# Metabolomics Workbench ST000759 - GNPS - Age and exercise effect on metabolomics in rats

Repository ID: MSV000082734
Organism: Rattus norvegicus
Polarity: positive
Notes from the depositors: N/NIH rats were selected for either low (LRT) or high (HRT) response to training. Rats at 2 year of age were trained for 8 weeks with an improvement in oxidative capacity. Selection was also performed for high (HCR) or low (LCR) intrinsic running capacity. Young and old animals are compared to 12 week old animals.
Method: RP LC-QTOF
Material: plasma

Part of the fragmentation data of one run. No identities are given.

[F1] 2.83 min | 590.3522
59.0631 (100), 531.2754 (76), 119.0863 (23), 263.1310 (10), 397.2060 (9), 477.0472 (6), 588.4659 (6), 60.0651 (5), 588.4541 (5), 133.0640 (4)

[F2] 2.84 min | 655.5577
638.3091 (100), 655.5608 (40), 582.2471 (26), 581.2460 (5), 526.1854 (5), 59.0639 (5)

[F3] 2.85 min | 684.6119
684.6158 (100), 88.1138 (32), 501.3531 (15), 184.0743 (14), 553.2554 (13), 624.3517 (6), 624.3834 (6), 146.1584 (5)

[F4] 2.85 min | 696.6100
696.6147 (100), 636.4620 (15), 100.1128 (13), 581.5408 (6), 309.2840 (6), 59.0629 (4), 679.4838 (3), 636.3751 (2), 679.5203 (2), 355.2211 (2)

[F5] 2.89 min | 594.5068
559.4715 (100), 577.4805 (63), 541.4562 (20), 523.4472 (12), 391.3539 (11), 279.2272 (7), 405.3665 (6), 443.3839 (4), 475.3894 (4)

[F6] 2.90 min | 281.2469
248.9894 (100), 265.0203 (82), 161.0381 (64), 100.9769 (63), 281.2503 (60), 98.9791 (54), 239.1469 (50), 159.0310 (45), 221.1108 (40), 127.0853 (34)

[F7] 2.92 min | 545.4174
435.1669 (100), 545.4102 (55), 229.0035 (33), 183.0387 (19), 379.1060 (13), 321.2396 (4), 273.1851 (3)

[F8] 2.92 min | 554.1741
371.1016 (100), 355.0701 (78), 223.0629 (29), 554.1763 (26), 281.0509 (25), 266.9984 (22), 207.0318 (13), 537.1500 (10), 297.0818 (6), 519.1407 (5)

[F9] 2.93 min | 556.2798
373.0983 (100), 357.0681 (70), 539.2543 (54), 371.0991 (37), 372.1024 (26), 355.0692 (25), 223.0634 (20), 356.0714 (17), 283.0485 (16), 266.9990 (15)

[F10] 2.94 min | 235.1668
179.1070 (100), 113.9458 (36), 220.1176 (25), 179.0771 (23), 57.0733 (21), 218.1089 (19), 114.9920 (18), 161.0573 (16), 157.0240 (16), 133.1033 (10)

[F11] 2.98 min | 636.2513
636.2526 (100), 525.0153 (28), 100.1133 (24), 541.0440 (13), 462.9994 (13), 554.2531 (5), 446.9674 (4), 384.9509 (4), 576.0824 (2), 601.0745 (2)

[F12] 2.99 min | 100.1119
55.0571 (100), 100.1143 (82), 83.0875 (73), 53.0426 (5)

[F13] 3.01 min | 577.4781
532.2769 (100), 119.0856 (24), 577.4767 (12), 120.0896 (8), 531.2750 (8), 559.4656 (8), 398.2068 (7), 263.1263 (6), 397.2002 (5), 133.0640 (4)

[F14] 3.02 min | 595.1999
595.2045 (100), 59.0635 (20), 560.4778 (19), 578.4764 (8), 577.4930 (6), 559.4720 (6), 578.4928 (6), 578.5161 (4), 297.2468 (4), 155.1109 (2)

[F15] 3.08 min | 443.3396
323.2260 (100), 383.2480 (13), 309.2098 (13), 383.2796 (5), 443.3364 (4)

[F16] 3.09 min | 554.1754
371.1010 (100), 355.0690 (88), 554.1730 (37), 281.0516 (36), 537.1446 (35), 223.0605 (32), 266.9990 (27), 419.1809 (12), 420.1787 (11), 207.0273 (10)

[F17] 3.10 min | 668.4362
608.5015 (100), 323.2254 (70), 324.2295 (43), 309.2112 (38), 310.2133 (28), 383.2560 (13), 668.4315 (8), 341.2375 (5), 607.4780 (5), 607.5059 (5)

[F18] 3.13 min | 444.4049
324.2294 (100), 323.2249 (31), 384.2484 (15), 310.2135 (13), 100.1131 (8), 384.2796 (7), 309.2112 (5)

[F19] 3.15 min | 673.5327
329.2433 (100), 673.5329 (65), 367.2823 (17), 389.2678 (5)

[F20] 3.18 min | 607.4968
323.2240 (100), 607.4924 (76), 341.2379 (5)

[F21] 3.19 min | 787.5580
443.2611 (100), 787.5545 (81), 727.5426 (21), 309.2062 (16), 653.5076 (7), 383.2427 (7), 367.2869 (5), 727.4727 (4), 667.5241 (4), 401.2563 (4)

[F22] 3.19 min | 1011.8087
1011.8094 (100), 667.5156 (92), 727.5403 (12), 309.2075 (4)

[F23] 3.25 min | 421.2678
169.0262 (100), 421.2684 (95), 113.0018 (26), 257.0017 (14), 404.3350 (4), 338.9672 (3), 256.9683 (3), 300.9956 (3), 360.9806 (3)

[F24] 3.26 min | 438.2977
421.2713 (100), 169.0260 (82), 438.2988 (26), 113.0001 (14)

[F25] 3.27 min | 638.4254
638.4266 (100), 59.0635 (17), 582.2416 (1), 582.2747 (1), 603.0842 (1), 527.0159 (1), 582.3073 (1), 578.1545 (1), 448.9661 (1), 354.1888 (1)

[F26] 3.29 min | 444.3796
444.3792 (100), 59.0632 (52), 324.2285 (9), 427.2886 (4), 323.2301 (4), 323.2187 (3), 399.2405 (2), 381.3680 (2), 427.3051 (2), 427.3313 (2)

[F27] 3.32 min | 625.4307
625.4282 (100), 565.2512 (14), 565.3438 (9), 453.1281 (4), 432.3835 (4), 335.1747 (4), 223.0469 (4), 355.0592 (3), 607.4529 (3), 509.1880 (3)

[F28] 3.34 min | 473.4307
413.2654 (100), 473.4275 (18), 88.1138 (14), 59.0627 (8)

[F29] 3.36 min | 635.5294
635.5328 (100), 355.2134 (40), 575.3952 (12), 59.0634 (12), 337.2052 (11), 618.3263 (8), 618.4053 (8), 562.4139 (6), 573.3787 (5), 88.1155 (5)

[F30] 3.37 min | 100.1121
55.0574 (100), 100.1144 (81), 83.0877 (75)

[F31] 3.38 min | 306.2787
306.2748 (100), 88.1131 (20), 113.0590 (17), 141.9438 (5), 250.1761 (5), 219.1783 (5), 203.1412 (5), 289.1836 (4), 201.9971 (3), 194.9564 (3)

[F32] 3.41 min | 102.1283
102.1288 (100), 60.0472 (70), 60.0838 (29), 58.0693 (2)

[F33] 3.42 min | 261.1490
98.9791 (100), 160.0392 (85), 149.0197 (82), 159.9649 (57), 141.0368 (53), 242.9905 (52), 201.1121 (48), 140.0033 (40), 201.0651 (32), 141.0042 (13)

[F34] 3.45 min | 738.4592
738.4630 (100), 102.1266 (14), 639.3408 (7), 549.0307 (7), 88.1147 (6), 703.5255 (5), 678.3469 (5), 135.0680 (2), 74.0955 (2), 414.2622 (1)

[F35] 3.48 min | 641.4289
219.1745 (100), 606.1973 (44), 582.3907 (43), 458.3882 (31), 448.3813 (26), 583.4166 (11), 581.1906 (11), 432.0886 (10), 639.4193 (7), 624.5385 (7)

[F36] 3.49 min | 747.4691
618.3152 (100), 747.4680 (66), 562.2509 (46), 506.1924 (46), 674.3771 (35), 730.4491 (26), 276.0958 (14), 438.2035 (10), 177.0904 (10), 600.3032 (9)

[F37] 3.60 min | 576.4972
576.4921 (100), 559.4675 (80), 531.2753 (30), 279.2310 (25), 559.3834 (13), 541.4580 (13), 523.4507 (10), 119.0858 (9), 558.4793 (4), 449.3638 (4)

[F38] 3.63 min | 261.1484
201.0918 (100), 98.9721 (50), 141.0390 (31), 98.9805 (16), 201.0636 (15), 82.9974 (14), 83.0449 (14), 160.0029 (13), 159.0358 (7)

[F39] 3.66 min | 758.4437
758.4434 (100), 88.1151 (10), 698.3777 (4), 281.0507 (4), 503.1153 (4), 341.0167 (2), 741.4642 (2), 723.0895 (2), 363.1731 (1), 485.3065 (1)

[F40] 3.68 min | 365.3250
365.3248 (100), 264.1730 (2), 261.0317 (2), 203.0463 (2), 59.0609 (1), 185.0383 (1), 282.0587 (1), 282.1702 (1), 199.0133 (1), 347.3052 (1)

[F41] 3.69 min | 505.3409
505.3407 (100), 59.0631 (16), 400.9669 (7), 429.3543 (6), 149.0253 (6), 392.2844 (6), 445.0480 (4), 114.0647 (3), 423.1186 (3), 384.9542 (3)

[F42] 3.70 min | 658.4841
658.4846 (100), 177.0913 (24), 459.2626 (5), 598.4189 (4), 133.0655 (3), 622.4383 (1)

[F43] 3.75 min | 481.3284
327.2898 (100), 481.3257 (30), 421.2732 (27), 463.3137 (17), 88.1131 (14), 89.1153 (9), 169.0268 (8), 420.9602 (7), 413.2637 (6), 256.9992 (5)

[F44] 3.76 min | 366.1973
279.0926 (100), 88.1126 (42), 201.0494 (15), 246.0948 (7), 296.9109 (5), 84.0827 (4)

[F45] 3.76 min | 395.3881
395.3853 (100), 59.0634 (44), 308.1887 (29), 153.0314 (21), 296.2874 (19), 152.0242 (17), 151.0248 (14), 150.0239 (12), 88.1132 (12), 197.1408 (12)

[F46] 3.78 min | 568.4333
88.1145 (100), 550.3829 (47), 279.2327 (33), 533.4503 (28), 533.4334 (18), 184.0677 (16), 178.1248 (5)

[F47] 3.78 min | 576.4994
559.4691 (100), 576.5022 (63), 279.2320 (36), 523.4499 (10), 541.4601 (9), 531.2792 (9), 223.1661 (4), 137.1345 (3), 559.3733 (3)

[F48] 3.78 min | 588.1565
477.0532 (100), 415.0409 (38), 326.9616 (34), 135.0613 (27), 481.0868 (25), 388.9831 (15), 403.0274 (14), 465.0479 (13), 493.1003 (8), 386.9879 (6)

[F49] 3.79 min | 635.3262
635.3246 (100), 523.1959 (39), 579.2569 (19), 575.0811 (8), 523.1798 (7), 219.1785 (7), 467.1339 (7), 245.1392 (5), 59.0630 (1)

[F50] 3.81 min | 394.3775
394.3799 (100), 59.0638 (91), 151.0276 (82), 150.0263 (78), 149.0233 (43), 152.0306 (27), 377.3235 (15), 169.0391 (13), 281.1671 (11), 195.1227 (11)

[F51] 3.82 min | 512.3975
421.3647 (100), 327.1991 (100), 177.0897 (74), 495.3696 (62), 379.3553 (58), 477.3572 (54), 449.3683 (40), 467.3678 (34), 133.0854 (30), 495.3922 (20)

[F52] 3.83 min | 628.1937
371.1016 (100), 355.0706 (96), 628.1945 (63), 445.1202 (30), 223.0637 (24), 266.9993 (23), 281.0513 (22), 341.0183 (20), 429.0878 (18), 207.0321 (8)

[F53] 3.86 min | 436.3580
391.2848 (100), 149.0227 (92), 167.0338 (18), 279.1587 (10), 261.1469 (8), 113.1331 (3)

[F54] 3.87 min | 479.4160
88.1133 (100), 89.1170 (26)

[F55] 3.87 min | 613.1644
268.9968 (100), 357.0716 (96), 613.1577 (55), 356.0698 (51), 342.0284 (41), 458.0251 (38), 373.0898 (34), 372.0950 (34), 266.9905 (29), 430.0814 (28)

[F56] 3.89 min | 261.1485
98.9766 (100), 201.0934 (63), 141.0355 (42), 159.0286 (33), 140.9651 (21), 201.1054 (13), 160.0358 (11), 140.9827 (11)

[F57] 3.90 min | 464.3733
464.3670 (100), 74.0986 (74), 447.3891 (7), 88.1143 (6), 343.0067 (6), 447.1018 (5), 431.0962 (5), 171.1349 (4), 341.0217 (4), 149.0390 (3)

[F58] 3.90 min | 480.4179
88.1136 (100), 89.1169 (40), 90.1204 (5), 417.3737 (5), 420.2144 (3)

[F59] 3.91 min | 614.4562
614.4625 (100), 177.0920 (34), 415.2391 (14), 357.0623 (4), 317.2567 (4), 579.1170 (3), 447.1198 (3), 281.2470 (3), 281.0025 (2), 133.0599 (1)

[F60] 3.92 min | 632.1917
632.1920 (100), 373.0998 (52), 357.0673 (48), 375.0970 (35), 359.0647 (35), 374.0994 (25), 358.0700 (22), 449.1219 (16), 283.0484 (14), 268.9961 (13)

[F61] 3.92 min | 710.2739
710.2700 (100), 537.0182 (28), 100.1135 (20), 599.0291 (11), 615.0638 (9), 135.0637 (5), 675.0989 (5), 197.0770 (3), 650.1113 (2), 525.0135 (2)

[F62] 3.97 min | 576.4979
559.4698 (100), 576.4944 (92), 279.2318 (61), 541.4589 (12), 523.4496 (5), 447.3464 (4)

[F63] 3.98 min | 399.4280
299.1605 (100), 88.1120 (91), 199.0723 (70), 338.9656 (24), 225.0932 (13), 143.0102 (13), 381.3202 (13), 207.0331 (13), 203.0698 (12), 57.0771 (12)

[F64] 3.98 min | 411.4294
151.0262 (100), 100.1125 (85), 88.1139 (84), 394.2926 (75), 411.4265 (45), 149.0232 (44), 150.0307 (34), 324.3313 (29), 394.1570 (24), 393.3644 (24)

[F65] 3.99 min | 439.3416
439.3359 (100), 214.9572 (21), 149.0203 (21), 258.9494 (16), 351.3184 (12), 137.1035 (10), 360.8611 (9), 338.2051 (9), 281.2488 (8), 59.0636 (8)

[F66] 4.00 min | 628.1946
371.1011 (100), 355.0701 (86), 628.1886 (56), 445.1213 (27), 223.0639 (24), 267.0007 (21), 341.0186 (20), 281.0493 (18), 429.0863 (13), 593.1605 (12)

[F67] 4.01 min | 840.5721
840.5672 (100), 184.0735 (11), 822.5645 (11), 449.3387 (1), 804.5670 (1), 450.3576 (1), 125.0014 (1), 450.3353 (1), 657.4832 (1), 837.8763 (1)

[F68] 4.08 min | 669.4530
219.1742 (100), 669.4610 (87), 596.3669 (35), 279.0916 (12), 540.3072 (7)

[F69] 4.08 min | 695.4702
580.5369 (100), 219.1741 (36), 695.4675 (32), 678.4479 (16), 489.1727 (11), 579.5312 (6), 635.3997 (5), 591.2948 (5), 433.1188 (5), 635.3715 (4)

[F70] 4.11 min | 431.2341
431.2396 (100), 298.2841 (27), 297.2754 (26), 174.1481 (12), 156.1367 (12), 326.9670 (12), 88.1137 (8), 370.9347 (7), 157.1410 (7), 283.0490 (6)

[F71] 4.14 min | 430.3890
430.3860 (100), 297.2787 (13), 174.1481 (8), 156.1400 (3), 413.3625 (3), 102.1291 (2), 88.1134 (2), 395.3460 (1), 100.1122 (1), 98.0969 (1)

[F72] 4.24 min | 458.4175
398.2931 (100), 458.4189 (84), 88.1133 (75), 397.2898 (17), 173.0422 (14), 286.1702 (13), 423.4129 (9), 155.0337 (8), 338.2055 (8), 441.3232 (7)

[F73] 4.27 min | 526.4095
526.4124 (100), 177.0921 (63), 133.0637 (12), 327.1813 (10), 327.1940 (5), 473.4473 (4), 133.0857 (2), 88.1114 (2)

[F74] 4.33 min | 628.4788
628.4786 (100), 177.0908 (33), 611.4270 (15), 415.2346 (9), 371.0973 (7), 355.0703 (5), 569.3779 (4), 593.1462 (4), 341.0181 (3), 119.0857 (2)

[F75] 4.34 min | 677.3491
677.3451 (100), 617.1823 (61), 579.5205 (27), 319.2016 (18), 617.4326 (14), 465.0007 (10), 582.0964 (8), 184.0784 (8), 267.0015 (7), 617.4514 (6)

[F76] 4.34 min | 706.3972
706.3981 (100), 184.0722 (19), 88.1136 (17), 452.3221 (13), 671.4647 (9), 429.0834 (8), 688.5549 (7), 100.1126 (5), 689.4589 (2), 621.4159 (2)

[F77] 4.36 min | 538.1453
223.0641 (100), 281.0515 (96), 207.0319 (56), 521.1188 (36), 538.1446 (36), 299.0613 (13), 297.0845 (11), 503.1047 (9), 191.0014 (4)

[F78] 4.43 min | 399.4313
88.1133 (100), 339.3438 (75), 299.1619 (62), 399.4294 (40), 199.0723 (38), 381.3165 (15), 338.9656 (9), 338.3430 (9), 312.1902 (8), 312.3257 (6)

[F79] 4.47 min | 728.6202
391.2843 (100), 149.0229 (34), 167.0335 (12), 279.1596 (11), 728.6140 (5), 261.1484 (4), 113.1330 (3)

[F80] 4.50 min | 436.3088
436.3102 (100), 376.2896 (39), 391.2845 (21), 149.0233 (18), 374.2712 (4), 279.1595 (4), 167.0325 (3), 419.1623 (2)

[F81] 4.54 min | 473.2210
417.1593 (100), 473.2223 (54), 147.0202 (10), 361.0955 (10), 229.0022 (4), 165.0304 (4), 305.0337 (4), 413.2662 (3), 147.1170 (3)

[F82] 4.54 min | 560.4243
560.4207 (100), 88.1144 (19), 355.0690 (10), 165.0908 (6), 223.1144 (3), 100.1101 (2)

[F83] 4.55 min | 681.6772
621.3081 (100), 344.3511 (37), 509.1844 (21), 681.6816 (11), 453.1226 (7), 565.2540 (7), 565.2369 (5), 335.1747 (4), 619.3388 (4), 622.3163 (3)

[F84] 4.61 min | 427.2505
427.2519 (100), 179.0011 (29), 247.0657 (13), 164.9866 (12), 88.1131 (4), 261.0759 (3), 344.9818 (3), 100.1104 (1), 194.9962 (1)

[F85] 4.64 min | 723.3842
102.1285 (100), 622.3131 (76), 103.1320 (20), 621.3132 (15), 550.0205 (4), 510.1854 (3)

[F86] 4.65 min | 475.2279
419.1631 (100), 475.2239 (67), 418.1645 (26), 147.0207 (7), 363.1029 (5), 307.0395 (5), 306.0337 (4), 362.0989 (4), 148.0241 (4), 417.1555 (3)

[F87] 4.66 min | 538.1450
281.0506 (100), 521.1179 (82), 223.0633 (52), 538.1446 (41), 207.0315 (29), 503.1107 (23), 400.9848 (12), 297.0821 (11), 299.0610 (10), 415.0367 (8)

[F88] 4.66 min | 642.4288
625.3213 (100), 569.2615 (13), 513.1927 (11), 512.1927 (10), 624.3196 (6), 568.2548 (4), 457.1301 (3), 642.4245 (3), 625.4342 (3)

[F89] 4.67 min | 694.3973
694.3988 (100), 579.5348 (17), 621.3135 (11), 74.0986 (9), 509.1794 (2), 565.2396 (1), 184.0765 (1)

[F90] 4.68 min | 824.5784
824.5718 (100), 806.5678 (98), 184.0739 (22), 704.3010 (7)

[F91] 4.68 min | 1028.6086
621.3100 (100), 638.3363 (47), 1028.6117 (22), 565.2458 (8), 509.1837 (5)

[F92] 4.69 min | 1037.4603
621.3080 (100), 1037.4598 (65), 417.1568 (28), 565.2538 (12), 509.1754 (7), 643.2971 (4)

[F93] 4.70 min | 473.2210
417.1583 (100), 473.2228 (50), 361.1012 (11), 147.0205 (9), 165.0309 (4), 305.0317 (3), 117.0090 (3)

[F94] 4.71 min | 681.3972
621.3087 (100), 509.1855 (45), 565.2481 (45), 453.1242 (14), 335.1786 (13), 279.1167 (9), 271.2074 (7), 223.0531 (6)

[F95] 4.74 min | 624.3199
624.3179 (100), 512.1902 (18), 568.2520 (16), 511.1902 (10), 455.1271 (4), 567.2532 (4), 456.1318 (4), 510.1874 (3), 280.1183 (2), 223.0509 (2)

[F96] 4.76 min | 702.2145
702.2117 (100), 355.0702 (95), 371.1015 (87), 429.0883 (70), 445.1200 (65), 341.0183 (47), 281.0515 (31), 223.0638 (23), 266.9995 (21), 667.1738 (21)

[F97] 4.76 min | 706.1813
373.0992 (100), 357.0686 (98), 431.0883 (69), 447.1172 (64), 433.0828 (62), 671.1721 (54), 375.0995 (50), 449.1187 (50), 343.0176 (49), 359.0652 (49)

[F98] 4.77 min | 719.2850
184.0733 (100), 465.3455 (18), 701.5494 (8), 701.5729 (6), 659.2669 (5), 367.0955 (3)

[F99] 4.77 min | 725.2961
643.2896 (100), 725.2972 (47), 684.2339 (12), 102.1287 (7), 624.3198 (5)

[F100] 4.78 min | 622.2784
510.1874 (100), 566.2498 (76), 509.1841 (36), 454.1248 (26), 223.0516 (18), 453.1221 (15), 336.1808 (15), 565.2455 (13), 279.1147 (13), 335.1767 (12)
